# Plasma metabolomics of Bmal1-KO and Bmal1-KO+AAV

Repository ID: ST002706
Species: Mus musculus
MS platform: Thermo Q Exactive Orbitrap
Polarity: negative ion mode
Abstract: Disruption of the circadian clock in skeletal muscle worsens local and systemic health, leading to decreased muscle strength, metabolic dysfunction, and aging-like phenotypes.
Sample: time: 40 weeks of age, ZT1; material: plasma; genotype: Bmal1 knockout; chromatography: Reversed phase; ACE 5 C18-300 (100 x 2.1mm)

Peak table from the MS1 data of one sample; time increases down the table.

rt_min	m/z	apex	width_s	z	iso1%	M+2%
10.38	243.160	1.3e5	3	1	14	-
10.40	383.171	1.7e5	3	1	19	-
10.41	281.175	1.1e5	3	1	16	-
10.41	255.066	1.6e5	3	1	16	-
10.42	227.090	2.4e5	3	1	10	-
10.44	251.096	2.8e5	3	1	11	4
10.44	198.113	2.3e5	3	1	11	-
10.46	169.087	1.3e5	4	1	11	-
10.47	329.103	1.9e5	3	1	16	-
10.47	251.129	3.1e5	6	1	16	2
10.47	203.129	1.7e5	3	-	-	-
10.47	138.020	1.7e5	5	1	9	-
10.48	319.116	1.1e5	8	1	22	-
10.48	345.228	1.1e5	3	1	19	-
10.49	326.106	3.2e5	3	1	18	4
10.49	185.118	3.9e5	3	1	11	-
10.49	215.129	2.4e5	3	1	11	-
10.50	403.270	1.2e5	3	1	26	-
10.51	186.056	2.9e5	3	1	13	-
10.51	267.160	1.3e5	3	1	15	-
10.53	187.134	1.9e5	3	1	11	-
10.53	299.005	1.6e5	3	1	16	11
10.53	337.038	1.4e5	3	1	17	-
10.54	268.116	1.7e5	3	1	9	-
10.55	222.113	2.2e5	4	1	15	-
10.56	190.928	4.3e5	3	1	4	9
10.56	146.938	4.1e5	3	-	-	-
10.56	180.973	3.8e5	50	-	-	-
10.56	102.956	3.4e5	46	-	-	-
10.56	187.007	2.4e5	1	-	-	-
10.56	160.842	1.8e5	1	-	-	-
10.56	162.839	1.7e5	1	-	-	-
10.56	180.899	1.3e5	1	-	-	-
10.56	231.931	1.2e5	15	1	9	-
10.56	201.023	1.2e5	1	-	-	-
10.56	104.954	1.1e5	23	-	-	-
10.56	257.176	1.2e5	3	1	16	-
10.57	367.139	3.5e5	3	1	21	3
10.57	193.035	1.9e5	5	1	8	-
10.57	225.113	2.4e5	3	1	13	-
